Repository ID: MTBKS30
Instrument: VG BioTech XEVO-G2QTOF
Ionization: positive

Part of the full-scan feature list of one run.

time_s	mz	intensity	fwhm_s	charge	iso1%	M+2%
587	286.907	1.6e2	1	-	-	-
587	132.530	1.3e2	8	-	-	-
587	223.983	2.3e2	2	-	-	-
587	291.612	1.8e2	1	-	-	-
587	153.126	1.5e2	5	-	-	-
588	139.988	5.6e2	12	-	-	-
588	188.957	2.0e2	5	-	-	-
588	689.236	1.7e2	1	-	-	-
588	311.258	5.1e2	2	-	-	-
588	673.209	2.1e2	2	1	56	-
588	176.093	1.7e2	7	-	-	-
588	311.263	4.4e2	4	-	-	-
588	203.182	3.4e2	2	-	-	-
589	281.244	2.5e2	3	-	-	-
589	171.146	1.4e2	2	-	-	-
589	223.995	1.3e2	1	-	-	-
589	147.932	1.7e2	3	-	-	-
589	163.037	2.7e2	4	-	-	-
589	454.300	2.2e2	3	-	-	-
589	85.075	1.4e2	5	-	-	-
589	297.242	1.4e2	4	-	-	-
591	99.511	2.4e2	3	-	-	-
591	165.983	1.4e2	4	-	-	-
591	113.019	3.5e2	4	-	-	-
591	140.995	2.2e2	7	-	-	-
591	135.082	1.4e2	5	-	-	-
591	255.234	3.7e2	4	-	-	-
591	497.355	2.0e2	5	-	-	-
592	121.064	2.4e2	5	-	-	-
592	135.079	2.2e2	8	-	-	-
592	355.286	2.3e2	2	-	-	-
592	141.984	2.0e2	6	-	-	-
592	91.506	1.8e2	2	-	-	-
592	156.989	1.8e2	4	-	-	-
592	283.267	1.8e2	3	-	-	-
592	295.227	1.7e2	1	-	-	-
592	182.959	1.4e2	2	-	-	-
593	113.016	3.6e2	6	-	-	-
593	263.234	2.6e2	4	-	-	-
593	94.045	2.1e2	3	-	-	-
